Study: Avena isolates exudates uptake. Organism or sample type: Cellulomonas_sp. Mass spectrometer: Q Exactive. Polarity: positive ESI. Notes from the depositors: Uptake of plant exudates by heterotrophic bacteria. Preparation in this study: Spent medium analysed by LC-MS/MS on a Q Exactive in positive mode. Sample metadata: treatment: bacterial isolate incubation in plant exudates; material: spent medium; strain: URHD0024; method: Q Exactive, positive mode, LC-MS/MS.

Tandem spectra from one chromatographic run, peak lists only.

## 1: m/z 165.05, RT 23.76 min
| Peak m/z | Height |
| ----- | ----- |
| 62.9828 | 19.1 |
| 119.0200 | 34.6 |
| 124.0252 | 7.2 |
| 137.0299 | 5.7 |
| 142.0356 | 100.0 |
| 143.0369 | 5.7 |
| 160.0465 | 18.8 |

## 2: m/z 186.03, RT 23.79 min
| Peak m/z | Height |
| ----- | ----- |
| 64.8849 | 2.9 |
| 83.0867 | 7.0 |
| 88.0226 | 87.1 |
| 128.9539 | 12.0 |
| 130.9392 | 6.4 |
| 163.0189 | 100.0 |
| 181.0294 | 85.2 |

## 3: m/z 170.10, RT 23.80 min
| Peak m/z | Height |
| ----- | ----- |
| 50.0471 | 1.4 |
| 72.0455 | 30.4 |
| 83.0865 | 2.7 |
| 83.9359 | 1.9 |
| 89.0719 | 69.9 |
| 104.9654 | 1.8 |
| 170.0971 | 100.0 |

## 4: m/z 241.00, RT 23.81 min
| Peak m/z | Height |
| ----- | ----- |
| 69.9182 | 16.9 |
| 128.0115 | 20.0 |
| 213.9932 | 100.0 |
| 221.7418 | 23.0 |
| 223.9764 | 33.7 |
| 232.0042 | 93.5 |

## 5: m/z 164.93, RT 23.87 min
| Peak m/z | Height |
| ----- | ----- |
| 62.9828 | 9.4 |
| 65.8861 | 3.2 |
| 119.0198 | 28.8 |
| 142.0356 | 100.0 |
| 156.9303 | 3.7 |
| 160.0462 | 7.8 |
| 164.9311 | 97.5 |

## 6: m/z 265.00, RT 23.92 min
| Peak m/z | Height |
| ----- | ----- |
| 223.9777 | 47.2 |
| 241.9885 | 100.0 |
| 256.0043 | 32.6 |

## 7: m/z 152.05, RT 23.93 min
| Peak m/z | Height |
| ----- | ----- |
| 58.0663 | 17.1 |
| 59.0741 | 19.5 |
| 87.0485 | 0.8 |
| 88.1070 | 8.0 |
| 93.0705 | 0.8 |
| 134.1120 | 4.1 |
| 152.0480 | 100.0 |

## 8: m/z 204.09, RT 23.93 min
| Peak m/z | Height |
| ----- | ----- |
| 57.0710 | 11.7 |
| 102.0561 | 3.9 |
| 106.0512 | 3.3 |
| 114.0556 | 4.7 |
| 128.9543 | 4.3 |
| 133.0495 | 3.7 |
| 149.0240 | 100.0 |
| 157.0507 | 5.1 |
| 158.0816 | 18.3 |
| 204.0876 | 58.7 |

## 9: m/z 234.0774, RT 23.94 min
| Peak m/z | Height |
| ----- | ----- |
| 78.0049 | 5.9 |
| 88.0171 | 7.1 |
| 88.0224 | 9.2 |
| 102.9389 | 6.4 |
| 112.0741 | 27.4 |
| 122.9825 | 6.2 |
| 128.9543 | 100.0 |
| 144.9937 | 86.6 |
| 205.1236 | 9.0 |
| 234.0769 | 69.1 |

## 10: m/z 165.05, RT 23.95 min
| Peak m/z | Height |
| ----- | ----- |
| 62.9827 | 18.9 |
| 101.0093 | 5.2 |
| 119.0195 | 37.4 |
| 124.0249 | 5.4 |
| 129.0771 | 4.3 |
| 137.0300 | 8.4 |
| 138.1728 | 4.7 |
| 140.0223 | 4.5 |
| 142.0355 | 100.0 |
| 160.0460 | 20.6 |

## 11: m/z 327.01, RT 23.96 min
| Peak m/z | Height |
| ----- | ----- |
| 98.9851 | 100.0 |
| 141.9783 | 3.8 |
| 164.0006 | 2.6 |
| 174.9928 | 45.4 |
| 175.1358 | 2.6 |
| 251.0009 | 19.0 |
| 299.0118 | 2.7 |

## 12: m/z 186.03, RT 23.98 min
| Peak m/z | Height |
| ----- | ----- |
| 62.9818 | 3.0 |
| 83.0867 | 8.0 |
| 88.0225 | 93.4 |
| 116.9133 | 4.1 |
| 128.9544 | 7.3 |
| 130.9396 | 4.0 |
| 142.0694 | 3.9 |
| 163.0187 | 98.2 |
| 181.0295 | 100.0 |

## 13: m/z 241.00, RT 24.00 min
| Peak m/z | Height |
| ----- | ----- |
| 93.9804 | 12.6 |
| 123.0411 | 11.8 |
| 130.8267 | 15.0 |
| 213.9938 | 100.0 |
| 220.9344 | 13.7 |
| 223.9777 | 54.7 |
| 232.0040 | 33.1 |

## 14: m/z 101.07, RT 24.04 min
| Peak m/z | Height |
| ----- | ----- |
| 55.0554 | 22.8 |
| 59.0615 | 100.0 |
| 60.0455 | 5.0 |
| 70.0247 | 3.6 |
| 72.0817 | 3.0 |
| 74.0611 | 3.2 |
| 74.0976 | 12.7 |
| 83.0866 | 33.7 |
| 98.0566 | 2.9 |
| 101.0724 | 3.9 |

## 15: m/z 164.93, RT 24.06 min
| Peak m/z | Height |
| ----- | ----- |
| 58.9671 | 3.5 |
| 62.9829 | 9.2 |
| 67.9653 | 3.3 |
| 69.9764 | 3.2 |
| 119.0197 | 30.8 |
| 124.0254 | 14.5 |
| 137.0303 | 8.8 |
| 142.0355 | 100.0 |
| 160.0459 | 16.7 |
| 164.9309 | 95.0 |

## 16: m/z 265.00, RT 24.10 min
| Peak m/z | Height |
| ----- | ----- |
| 95.0223 | 2.0 |
| 157.9460 | 2.1 |
| 206.2605 | 2.0 |
| 223.9778 | 37.6 |
| 239.0725 | 2.2 |
| 241.9644 | 4.5 |
| 241.9883 | 100.0 |
| 256.0037 | 29.2 |

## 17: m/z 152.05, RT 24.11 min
| Peak m/z | Height |
| ----- | ----- |
| 58.0663 | 11.6 |
| 59.0741 | 17.9 |
| 77.0372 | 0.7 |
| 88.1068 | 4.4 |
| 93.0711 | 1.0 |
| 104.9093 | 0.9 |
| 134.1122 | 3.8 |
| 152.0479 | 100.0 |

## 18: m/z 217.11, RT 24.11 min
| Peak m/z | Height |
| ----- | ----- |
| 70.0241 | 4.4 |
| 111.0449 | 23.5 |
| 118.1055 | 4.3 |
| 155.0705 | 45.8 |
| 173.0817 | 46.9 |
| 198.9746 | 7.6 |
| 217.1071 | 100.0 |

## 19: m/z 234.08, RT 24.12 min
| Peak m/z | Height |
| ----- | ----- |
| 88.0225 | 12.3 |
| 112.0739 | 11.9 |
| 113.8690 | 6.1 |
| 128.9543 | 100.0 |
| 144.9937 | 74.5 |
| 205.1228 | 8.9 |
| 234.0776 | 93.9 |

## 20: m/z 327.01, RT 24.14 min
| Peak m/z | Height |
| ----- | ----- |
| 86.9823 | 2.1 |
| 98.9850 | 100.0 |
| 127.0574 | 2.3 |
| 170.0605 | 3.0 |
| 174.9930 | 37.5 |
| 251.0010 | 12.2 |

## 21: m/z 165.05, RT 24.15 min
| Peak m/z | Height |
| ----- | ----- |
| 62.9829 | 7.8 |
| 119.0197 | 38.0 |
| 124.0256 | 5.5 |
| 137.0301 | 9.3 |
| 142.0356 | 100.0 |
| 143.0367 | 6.4 |
| 160.0452 | 13.5 |

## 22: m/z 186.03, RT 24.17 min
| Peak m/z | Height |
| ----- | ----- |
| 57.0712 | 3.9 |
| 83.0865 | 5.6 |
| 88.0225 | 86.6 |
| 128.9544 | 7.6 |
| 130.9390 | 6.4 |
| 139.0193 | 3.5 |
| 142.0684 | 3.5 |
| 163.0188 | 93.2 |
| 169.0052 | 3.3 |
| 181.0296 | 100.0 |

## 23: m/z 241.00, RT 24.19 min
| Peak m/z | Height |
| ----- | ----- |
| 130.0257 | 17.0 |
| 143.1597 | 17.0 |
| 213.9932 | 100.0 |
| 223.9781 | 35.8 |
| 232.0038 | 34.0 |

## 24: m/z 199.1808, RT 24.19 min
| Peak m/z | Height |
| ----- | ----- |
| 69.0709 | 20.1 |
| 74.0975 | 100.0 |
| 95.0613 | 2.5 |
| 100.0766 | 31.5 |
| 111.1176 | 21.9 |
| 117.1028 | 2.8 |
| 157.9760 | 2.8 |
| 175.9860 | 14.2 |
| 199.1817 | 73.8 |

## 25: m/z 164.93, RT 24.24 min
| Peak m/z | Height |
| ----- | ----- |
| 53.9793 | 2.9 |
| 62.9829 | 6.5 |
| 119.0197 | 35.7 |
| 137.0299 | 7.2 |
| 142.0355 | 93.8 |
| 160.0463 | 15.0 |
| 164.9309 | 100.0 |

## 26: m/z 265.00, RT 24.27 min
| Peak m/z | Height |
| ----- | ----- |
| 134.1291 | 2.3 |
| 223.9775 | 41.4 |
| 237.9937 | 2.4 |
| 241.9883 | 100.0 |
| 256.0041 | 25.3 |

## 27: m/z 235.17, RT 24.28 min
| Peak m/z | Height |
| ----- | ----- |
| 57.0711 | 2.5 |
| 61.0472 | 1.9 |
| 70.9739 | 2.1 |
| 83.0121 | 2.4 |
| 102.0912 | 2.1 |
| 128.9541 | 43.0 |
| 144.9939 | 8.9 |
| 179.1077 | 3.6 |
| 212.8419 | 2.5 |
| 235.1704 | 100.0 |

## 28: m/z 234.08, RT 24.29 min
| Peak m/z | Height |
| ----- | ----- |
| 88.0226 | 7.4 |
| 112.0739 | 5.7 |
| 128.9542 | 88.1 |
| 142.0712 | 5.6 |
| 144.9937 | 68.4 |
| 149.0606 | 6.6 |
| 205.1240 | 10.5 |
| 234.0777 | 100.0 |

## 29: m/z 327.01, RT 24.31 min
| Peak m/z | Height |
| ----- | ----- |
| 66.0813 | 2.3 |
| 86.0864 | 2.8 |
| 98.9850 | 100.0 |
| 174.9931 | 53.2 |
| 251.0012 | 22.3 |
| 279.8439 | 2.9 |

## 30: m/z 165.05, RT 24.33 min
| Peak m/z | Height |
| ----- | ----- |
| 62.9829 | 16.1 |
| 119.0197 | 31.7 |
| 123.0823 | 3.6 |
| 137.0300 | 19.9 |
| 142.0356 | 100.0 |
| 143.0367 | 9.0 |
| 160.0464 | 21.8 |

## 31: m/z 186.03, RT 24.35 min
| Peak m/z | Height |
| ----- | ----- |
| 83.0865 | 13.9 |
| 88.0224 | 80.8 |
| 121.0087 | 3.2 |
| 121.9612 | 3.0 |
| 128.9533 | 6.5 |
| 139.0185 | 3.2 |
| 163.0188 | 93.8 |
| 181.0296 | 100.0 |

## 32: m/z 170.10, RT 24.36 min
| Peak m/z | Height |
| ----- | ----- |
| 72.0454 | 33.8 |
| 83.0868 | 8.6 |
| 89.0719 | 63.3 |
| 114.9621 | 3.0 |
| 170.0971 | 100.0 |

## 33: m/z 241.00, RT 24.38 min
| Peak m/z | Height |
| ----- | ----- |
| 84.1001 | 18.4 |
| 101.9040 | 19.7 |
| 213.9936 | 100.0 |
| 223.9781 | 77.6 |
| 232.0042 | 48.0 |
| 232.2250 | 24.9 |

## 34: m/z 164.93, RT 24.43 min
| Peak m/z | Height |
| ----- | ----- |
| 61.9406 | 3.5 |
| 62.9828 | 18.1 |
| 66.9190 | 3.4 |
| 119.0200 | 35.3 |
| 137.0304 | 9.6 |
| 142.0357 | 99.9 |
| 160.0466 | 22.9 |
| 164.9310 | 100.0 |

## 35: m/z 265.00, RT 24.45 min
| Peak m/z | Height |
| ----- | ----- |
| 223.9778 | 37.5 |
| 241.9886 | 100.0 |
| 256.0043 | 31.5 |

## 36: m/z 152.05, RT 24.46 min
| Peak m/z | Height |
| ----- | ----- |
| 58.0663 | 13.3 |
| 59.0741 | 19.3 |
| 60.0456 | 0.7 |
| 88.1068 | 3.6 |
| 89.0854 | 0.8 |
| 134.1120 | 2.1 |
| 152.0479 | 100.0 |

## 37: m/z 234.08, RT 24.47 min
| Peak m/z | Height |
| ----- | ----- |
| 74.0558 | 6.2 |
| 79.8738 | 7.1 |
| 112.0744 | 13.3 |
| 128.9541 | 100.0 |
| 144.9936 | 83.2 |
| 152.8686 | 6.4 |
| 164.1418 | 6.4 |
| 165.9709 | 6.3 |
| 205.1225 | 7.5 |
| 234.0765 | 89.0 |

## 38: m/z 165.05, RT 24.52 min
| Peak m/z | Height |
| ----- | ----- |
| 62.9827 | 22.5 |
| 101.0092 | 6.1 |
| 119.0197 | 36.6 |
| 120.0821 | 4.2 |
| 122.0070 | 4.2 |
| 124.0251 | 7.3 |
| 137.0302 | 6.2 |
| 142.0359 | 100.0 |
| 143.0368 | 4.4 |
| 160.0462 | 8.9 |

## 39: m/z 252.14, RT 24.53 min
| Peak m/z | Height |
| ----- | ----- |
| 69.0346 | 4.8 |
| 78.0832 | 4.2 |
| 98.9850 | 100.0 |
| 104.1078 | 58.4 |
| 117.1338 | 4.1 |
| 174.9925 | 4.8 |
| 223.9784 | 7.3 |
| 241.9897 | 30.0 |

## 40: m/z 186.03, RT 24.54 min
| Peak m/z | Height |
| ----- | ----- |
| 80.0843 | 2.8 |
| 83.0866 | 13.2 |
| 88.0225 | 71.8 |
| 128.9540 | 12.0 |
| 163.0188 | 96.0 |
| 181.0293 | 100.0 |

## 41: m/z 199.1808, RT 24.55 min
| Peak m/z | Height |
| ----- | ----- |
| 69.0709 | 19.4 |
| 72.0454 | 2.0 |
| 74.0975 | 100.0 |
| 83.0867 | 2.4 |
| 100.0766 | 29.5 |
| 111.1177 | 26.1 |
| 175.9860 | 10.0 |
| 199.1815 | 64.6 |

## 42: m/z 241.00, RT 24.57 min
| Peak m/z | Height |
| ----- | ----- |
| 68.9765 | 11.3 |
| 175.9849 | 15.5 |
| 204.8942 | 14.6 |
| 213.9927 | 100.0 |
| 223.9783 | 26.8 |
| 232.0038 | 60.4 |

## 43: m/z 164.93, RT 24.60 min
| Peak m/z | Height |
| ----- | ----- |
| 62.9829 | 16.9 |
| 84.0909 | 3.4 |
| 114.9225 | 3.5 |
| 119.0197 | 33.2 |
| 124.0249 | 5.7 |
| 137.0300 | 8.1 |
| 141.1075 | 3.5 |
| 142.0356 | 86.8 |
| 160.0462 | 21.5 |
| 164.9309 | 100.0 |

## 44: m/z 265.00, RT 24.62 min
| Peak m/z | Height |
| ----- | ----- |
| 223.9778 | 33.1 |
| 241.9884 | 100.0 |
| 256.0038 | 25.7 |

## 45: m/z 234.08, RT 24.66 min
| Peak m/z | Height |
| ----- | ----- |
| 97.9512 | 6.4 |
| 110.8669 | 5.2 |
| 111.0280 | 7.0 |
| 112.0736 | 9.7 |
| 128.9541 | 100.0 |
| 144.9937 | 79.9 |
| 149.0595 | 8.3 |
| 175.9984 | 6.5 |
| 205.1237 | 11.2 |
| 234.0772 | 99.2 |

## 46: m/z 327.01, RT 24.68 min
| Peak m/z | Height |
| ----- | ----- |
| 77.9913 | 2.2 |
| 98.9851 | 100.0 |
| 119.0879 | 2.5 |
| 128.9536 | 3.3 |
| 174.9929 | 47.2 |
| 212.8433 | 2.8 |
| 231.9078 | 2.4 |
| 251.0009 | 15.7 |
| 289.3412 | 3.3 |
| 325.2244 | 3.2 |

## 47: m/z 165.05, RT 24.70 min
| Peak m/z | Height |
| ----- | ----- |
| 62.9830 | 21.4 |
| 119.0194 | 39.4 |
| 124.0251 | 5.5 |
| 137.0312 | 6.7 |
| 142.0355 | 100.0 |
| 143.0370 | 8.2 |
| 160.0451 | 17.3 |

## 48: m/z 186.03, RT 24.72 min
| Peak m/z | Height |
| ----- | ----- |
| 57.0708 | 2.7 |
| 83.0866 | 13.7 |
| 88.0225 | 97.9 |
| 121.0090 | 4.2 |
| 128.9543 | 7.8 |
| 130.9389 | 7.9 |
| 138.8317 | 3.4 |
| 163.0188 | 100.0 |
| 181.0294 | 98.4 |

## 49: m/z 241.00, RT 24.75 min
| Peak m/z | Height |
| ----- | ----- |
| 60.0456 | 16.1 |
| 81.0654 | 15.5 |
| 87.0818 | 13.3 |
| 89.8901 | 16.4 |
| 213.9935 | 100.0 |
| 223.9770 | 34.8 |
| 232.0041 | 83.2 |

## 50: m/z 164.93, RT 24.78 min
| Peak m/z | Height |
| ----- | ----- |
| 62.9827 | 8.2 |
| 85.0659 | 3.0 |
| 119.0195 | 33.4 |
| 130.0805 | 3.3 |
| 137.0298 | 4.2 |
| 142.0355 | 87.0 |
| 143.0363 | 4.5 |
| 160.0462 | 20.7 |
| 164.9309 | 100.0 |

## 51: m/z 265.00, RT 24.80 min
| Peak m/z | Height |
| ----- | ----- |
| 223.9775 | 38.7 |
| 223.9976 | 2.3 |
| 241.9880 | 100.0 |
| 256.0035 | 30.0 |

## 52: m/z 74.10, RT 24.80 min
| Peak m/z | Height |
| ----- | ----- |
| 56.0505 | 0.9 |
| 61.0136 | 0.8 |
| 67.9654 | 0.9 |
| 70.0271 | 0.9 |
| 74.0974 | 100.0 |

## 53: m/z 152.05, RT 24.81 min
| Peak m/z | Height |
| ----- | ----- |
| 51.0450 | 0.7 |
| 58.0663 | 14.1 |
| 59.0741 | 20.0 |
| 70.0326 | 1.1 |
| 88.1068 | 2.0 |
| 111.0824 | 1.1 |
| 112.0516 | 0.9 |
| 113.1337 | 0.9 |
| 134.1119 | 2.1 |
| 152.0478 | 100.0 |

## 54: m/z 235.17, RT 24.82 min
| Peak m/z | Height |
| ----- | ----- |
| 128.9541 | 43.8 |
| 144.9936 | 10.2 |
| 190.0238 | 2.2 |
| 235.1700 | 100.0 |

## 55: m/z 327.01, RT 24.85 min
| Peak m/z | Height |
| ----- | ----- |
| 70.0215 | 2.4 |
| 98.9851 | 100.0 |
| 112.0629 | 2.6 |
| 128.9539 | 3.0 |
| 174.9927 | 58.0 |
| 176.0002 | 2.8 |
| 251.0002 | 20.9 |
| 262.9177 | 3.0 |
| 275.7577 | 2.9 |
| 286.9383 | 3.0 |

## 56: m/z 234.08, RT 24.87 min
| Peak m/z | Height |
| ----- | ----- |
| 88.0926 | 6.5 |
| 112.0740 | 14.2 |
| 123.9949 | 6.8 |
| 128.1328 | 6.2 |
| 128.9540 | 100.0 |
| 140.1616 | 6.4 |
| 144.0294 | 5.7 |
| 144.9938 | 93.8 |
| 234.0768 | 97.3 |

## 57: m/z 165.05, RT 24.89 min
| Peak m/z | Height |
| ----- | ----- |
| 56.8910 | 3.8 |
| 62.9828 | 19.4 |
| 89.1268 | 3.8 |
| 119.0201 | 33.6 |
| 124.0250 | 8.1 |
| 137.0309 | 5.2 |
| 142.0355 | 100.0 |
| 143.0368 | 5.4 |
| 160.0466 | 16.9 |

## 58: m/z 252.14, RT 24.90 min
| Peak m/z | Height |
| ----- | ----- |
| 59.0504 | 5.2 |
| 69.0344 | 4.4 |
| 98.9851 | 100.0 |
| 104.1076 | 49.3 |
| 132.1019 | 11.9 |
| 174.9934 | 4.9 |
| 223.9778 | 5.8 |
| 241.9878 | 31.7 |

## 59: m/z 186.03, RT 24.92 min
| Peak m/z | Height |
| ----- | ----- |
| 62.0920 | 3.1 |
| 66.9130 | 2.7 |
| 79.0915 | 2.8 |
| 83.0866 | 7.2 |
| 88.0224 | 73.6 |
| 114.9623 | 2.8 |
| 128.9541 | 5.7 |
| 130.9390 | 5.5 |
| 163.0187 | 100.0 |
| 181.0294 | 97.9 |

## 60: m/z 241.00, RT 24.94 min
| Peak m/z | Height |
| ----- | ----- |
| 76.0641 | 17.9 |
| 184.0191 | 25.1 |
| 210.9221 | 21.5 |
| 213.9934 | 100.0 |
| 223.9771 | 29.6 |
| 232.0039 | 87.2 |

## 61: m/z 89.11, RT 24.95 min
| Peak m/z | Height |
| ----- | ----- |
| 70.0662 | 65.3 |
| 71.0695 | 8.1 |
| 72.0455 | 54.4 |
| 72.0819 | 100.0 |

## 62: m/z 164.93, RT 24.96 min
| Peak m/z | Height |
| ----- | ----- |
| 55.8946 | 2.9 |
| 62.9828 | 16.0 |
| 101.0098 | 4.8 |
| 119.0196 | 38.4 |
| 124.0252 | 5.5 |
| 137.0303 | 5.1 |
| 142.0355 | 93.2 |
| 160.0461 | 21.8 |
| 164.9311 | 100.0 |

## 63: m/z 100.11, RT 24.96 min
| Peak m/z | Height |
| ----- | ----- |
| 55.0554 | 40.8 |
| 56.9659 | 6.1 |
| 59.0615 | 76.5 |
| 69.0345 | 3.4 |
| 71.9530 | 5.4 |
| 71.9579 | 2.9 |
| 83.0865 | 100.0 |
| 100.1131 | 27.2 |

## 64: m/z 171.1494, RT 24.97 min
| Peak m/z | Height |
| ----- | ----- |
| 72.0454 | 26.3 |
| 83.0865 | 5.8 |
| 89.0719 | 51.3 |
| 171.1500 | 100.0 |

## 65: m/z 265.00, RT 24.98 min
| Peak m/z | Height |
| ----- | ----- |
| 135.0802 | 2.0 |
| 192.9765 | 2.4 |
| 212.8213 | 2.3 |
| 223.9778 | 42.5 |
| 241.9885 | 100.0 |
| 256.0043 | 33.3 |

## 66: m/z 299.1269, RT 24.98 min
| Peak m/z | Height |
| ----- | ----- |
| 130.9391 | 41.0 |
| 187.0019 | 100.0 |
| 212.8365 | 7.3 |
| 243.0653 | 10.9 |

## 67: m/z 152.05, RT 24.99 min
| Peak m/z | Height |
| ----- | ----- |
| 58.0663 | 15.0 |
| 58.9527 | 0.7 |
| 59.0741 | 18.3 |
| 88.1069 | 3.5 |
| 89.0604 | 1.1 |
| 93.0708 | 0.9 |
| 134.1125 | 1.3 |
| 139.9683 | 0.8 |
| 140.9235 | 0.9 |
| 152.0479 | 100.0 |

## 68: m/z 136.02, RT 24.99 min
| Peak m/z | Height |
| ----- | ----- |
| 60.0434 | 2.0 |
| 97.1213 | 2.6 |
| 136.0221 | 100.0 |

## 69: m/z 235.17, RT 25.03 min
| Peak m/z | Height |
| ----- | ----- |
| 55.9903 | 2.2 |
| 78.8918 | 2.2 |
| 88.0218 | 2.3 |
| 128.9540 | 42.2 |
| 144.9933 | 8.4 |
| 179.1073 | 4.4 |
| 235.1701 | 100.0 |

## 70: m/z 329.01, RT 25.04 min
| Peak m/z | Height |
| ----- | ----- |
| 88.9897 | 2.6 |
| 98.9850 | 100.0 |
| 174.9926 | 38.6 |
| 176.9899 | 15.2 |
| 251.0009 | 4.5 |
| 252.9984 | 13.0 |
| 319.2586 | 4.0 |

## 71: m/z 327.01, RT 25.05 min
| Peak m/z | Height |
| ----- | ----- |
| 98.9851 | 100.0 |
| 101.0062 | 2.5 |
| 126.9897 | 2.6 |
| 174.9928 | 50.6 |
| 195.1248 | 2.6 |
| 251.0002 | 20.7 |

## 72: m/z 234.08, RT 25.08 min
| Peak m/z | Height |
| ----- | ----- |
| 90.0556 | 6.6 |
| 112.0742 | 8.1 |
| 128.9543 | 100.0 |
| 132.9143 | 6.6 |
| 144.9939 | 81.9 |
| 179.1078 | 7.2 |
| 187.7935 | 6.8 |
| 200.2427 | 6.4 |
| 205.1231 | 7.9 |
| 234.0771 | 99.9 |

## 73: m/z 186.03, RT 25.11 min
| Peak m/z | Height |
| ----- | ----- |
| 83.0867 | 4.7 |
| 88.0226 | 87.8 |
| 128.9546 | 14.1 |
| 130.9393 | 3.8 |
| 139.0187 | 4.5 |
| 163.0189 | 99.6 |
| 181.0296 | 100.0 |

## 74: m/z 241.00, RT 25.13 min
| Peak m/z | Height |
| ----- | ----- |
| 70.0244 | 17.8 |
| 71.0830 | 18.0 |
| 140.8364 | 19.9 |
| 213.9930 | 97.9 |
| 223.9783 | 41.7 |
| 224.8212 | 19.8 |
| 232.0040 | 100.0 |

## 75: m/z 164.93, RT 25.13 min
| Peak m/z | Height |
| ----- | ----- |
| 62.9828 | 22.2 |
| 92.8744 | 4.7 |
| 119.0195 | 39.5 |
| 123.0441 | 6.2 |
| 124.0248 | 6.0 |
| 125.8479 | 4.5 |
| 137.0296 | 17.3 |
| 142.0356 | 100.0 |
| 160.0464 | 10.1 |
| 164.9310 | 88.8 |

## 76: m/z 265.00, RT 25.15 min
| Peak m/z | Height |
| ----- | ----- |
| 223.9777 | 40.3 |
| 241.9886 | 100.0 |
| 256.0040 | 28.6 |

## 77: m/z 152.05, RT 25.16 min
| Peak m/z | Height |
| ----- | ----- |
| 53.9266 | 0.6 |
| 58.0663 | 13.6 |
| 59.0741 | 18.3 |
| 88.1072 | 1.2 |
| 115.8535 | 0.9 |
| 134.1117 | 1.9 |
| 152.0480 | 100.0 |

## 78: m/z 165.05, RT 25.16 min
| Peak m/z | Height |
| ----- | ----- |
| 62.9828 | 23.6 |
| 101.0094 | 9.0 |
| 102.0909 | 6.5 |
| 103.0767 | 6.0 |
| 119.0196 | 64.1 |
| 124.0254 | 7.7 |
| 137.0305 | 6.9 |
| 142.0355 | 100.0 |
| 143.0369 | 7.7 |
| 160.0466 | 22.2 |

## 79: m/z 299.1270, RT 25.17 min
| Peak m/z | Height |
| ----- | ----- |
| 92.1036 | 5.9 |
| 95.1108 | 5.7 |
| 130.9394 | 41.6 |
| 153.0139 | 5.9 |
| 187.0017 | 100.0 |
| 221.8857 | 6.4 |
| 243.0641 | 10.1 |
| 258.0827 | 7.5 |

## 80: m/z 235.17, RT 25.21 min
| Peak m/z | Height |
| ----- | ----- |
| 55.9378 | 1.6 |
| 57.0709 | 1.9 |
| 112.0736 | 2.3 |
| 115.8994 | 1.9 |
| 128.9541 | 43.8 |
| 144.9939 | 8.2 |
| 151.9726 | 2.3 |
| 179.1080 | 8.1 |
| 235.1705 | 100.0 |

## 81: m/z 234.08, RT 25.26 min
| Peak m/z | Height |
| ----- | ----- |
| 66.0777 | 5.7 |
| 88.0231 | 7.2 |
| 102.0962 | 5.3 |
| 112.0742 | 13.6 |
| 128.9542 | 100.0 |
| 144.9937 | 54.7 |
| 149.0607 | 8.6 |
| 205.1229 | 7.9 |
| 234.0768 | 97.2 |

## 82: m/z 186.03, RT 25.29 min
| Peak m/z | Height |
| ----- | ----- |
| 52.8949 | 2.6 |
| 83.0866 | 13.0 |
| 88.0225 | 85.6 |
| 103.9903 | 3.4 |
| 128.9542 | 7.7 |
| 130.9389 | 4.5 |
| 139.0188 | 5.0 |
| 142.0698 | 4.7 |
| 163.0188 | 99.8 |
| 181.0295 | 100.0 |

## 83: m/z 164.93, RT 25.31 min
| Peak m/z | Height |
| ----- | ----- |
| 55.0054 | 2.9 |
| 62.9830 | 6.4 |
| 84.9842 | 3.7 |
| 119.0197 | 23.5 |
| 124.0255 | 13.5 |
| 142.0357 | 77.8 |
| 160.0456 | 7.4 |
| 164.9309 | 100.0 |

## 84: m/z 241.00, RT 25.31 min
| Peak m/z | Height |
| ----- | ----- |
| 132.0844 | 11.0 |
| 136.9175 | 10.9 |
| 213.9933 | 100.0 |
| 221.1787 | 13.0 |
| 223.9790 | 42.1 |
| 232.0040 | 72.5 |

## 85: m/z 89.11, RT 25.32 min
| Peak m/z | Height |
| ----- | ----- |
| 70.0662 | 68.3 |
| 71.0696 | 10.0 |
| 72.0455 | 63.2 |
| 72.0818 | 100.0 |

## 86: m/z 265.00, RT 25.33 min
| Peak m/z | Height |
| ----- | ----- |
| 58.9495 | 2.1 |
| 202.8311 | 2.1 |
| 223.9780 | 39.7 |
| 241.9882 | 100.0 |
| 256.0048 | 24.2 |

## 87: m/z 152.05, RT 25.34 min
| Peak m/z | Height |
| ----- | ----- |
| 55.0561 | 0.7 |
| 58.0663 | 11.2 |
| 59.0741 | 21.3 |
| 78.0453 | 0.8 |
| 88.1067 | 2.0 |
| 105.9694 | 0.8 |
| 129.0941 | 0.7 |
| 152.0479 | 100.0 |

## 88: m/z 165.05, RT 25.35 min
| Peak m/z | Height |
| ----- | ----- |
| 62.9828 | 23.3 |
| 119.0195 | 33.0 |
| 124.0250 | 7.9 |
| 137.0299 | 5.5 |
| 142.0356 | 100.0 |
| 143.0363 | 4.1 |
| 153.8631 | 4.3 |
| 160.0464 | 17.7 |

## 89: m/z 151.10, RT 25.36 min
| Peak m/z | Height |
| ----- | ----- |
| 58.0663 | 60.7 |
| 59.0741 | 100.0 |
| 88.1066 | 25.9 |
| 89.0607 | 9.5 |
| 122.0330 | 7.1 |
| 134.1119 | 12.6 |

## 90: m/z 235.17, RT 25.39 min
| Peak m/z | Height |
| ----- | ----- |
| 128.9541 | 41.6 |
| 144.9939 | 4.0 |
| 179.1085 | 3.9 |
| 235.1703 | 100.0 |

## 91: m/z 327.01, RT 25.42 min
| Peak m/z | Height |
| ----- | ----- |
| 96.0740 | 2.3 |
| 98.9851 | 100.0 |
| 128.9541 | 5.4 |
| 174.9931 | 44.9 |
| 175.9962 | 2.7 |
| 187.1752 | 2.5 |
| 251.0010 | 17.3 |
| 309.0279 | 2.6 |

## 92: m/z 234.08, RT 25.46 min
| Peak m/z | Height |
| ----- | ----- |
| 57.0710 | 6.8 |
| 88.0224 | 9.1 |
| 112.0739 | 14.1 |
| 128.9542 | 100.0 |
| 144.9936 | 94.0 |
| 153.1187 | 7.3 |
| 205.1235 | 15.5 |
| 234.0766 | 87.4 |

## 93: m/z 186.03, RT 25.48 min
| Peak m/z | Height |
| ----- | ----- |
| 83.0866 | 7.4 |
| 88.0224 | 76.9 |
| 102.1330 | 3.3 |
| 121.0091 | 4.0 |
| 128.9541 | 7.0 |
| 130.9387 | 3.0 |
| 139.0192 | 3.4 |
| 139.0629 | 3.0 |
| 163.0189 | 97.2 |
| 181.0295 | 100.0 |

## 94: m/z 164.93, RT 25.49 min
| Peak m/z | Height |
| ----- | ----- |
| 54.9964 | 3.1 |
| 62.9828 | 8.6 |
| 69.0744 | 3.2 |
| 72.0453 | 3.7 |
| 106.0813 | 3.7 |
| 119.0195 | 24.0 |
| 142.0354 | 85.4 |
| 160.0464 | 22.8 |
| 164.9308 | 100.0 |

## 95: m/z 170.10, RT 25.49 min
| Peak m/z | Height |
| ----- | ----- |
| 72.0454 | 44.9 |
| 83.0866 | 10.1 |
| 89.0718 | 93.7 |
| 170.0971 | 100.0 |

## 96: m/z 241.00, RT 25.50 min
| Peak m/z | Height |
| ----- | ----- |
| 60.0455 | 13.7 |
| 106.0546 | 17.5 |
| 116.0261 | 17.4 |
| 213.9938 | 100.0 |
| 223.9768 | 26.8 |
| 232.0047 | 41.8 |

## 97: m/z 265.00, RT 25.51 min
| Peak m/z | Height |
| ----- | ----- |
| 223.9775 | 33.6 |
| 241.9880 | 100.0 |
| 256.0040 | 32.0 |

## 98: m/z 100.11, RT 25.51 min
| Peak m/z | Height |
| ----- | ----- |
| 55.0554 | 43.5 |
| 56.9658 | 21.7 |
| 59.0615 | 97.0 |
| 60.0456 | 4.2 |
| 63.9280 | 3.8 |
| 72.0455 | 4.8 |
| 72.0819 | 4.0 |
| 83.0865 | 100.0 |
| 84.0896 | 4.7 |
| 100.1128 | 32.8 |

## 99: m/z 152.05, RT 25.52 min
| Peak m/z | Height |
| ----- | ----- |
| 58.0662 | 12.2 |
| 59.0741 | 17.9 |
| 88.1068 | 0.9 |
| 90.0106 | 0.7 |
| 106.9141 | 0.8 |
| 136.0058 | 0.8 |
| 152.0478 | 100.0 |

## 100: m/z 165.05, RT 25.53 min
| Peak m/z | Height |
| ----- | ----- |
| 62.9828 | 19.1 |
| 119.0196 | 31.6 |
| 124.0250 | 7.2 |
| 130.0308 | 4.9 |
| 142.0356 | 100.0 |
| 160.0465 | 16.5 |
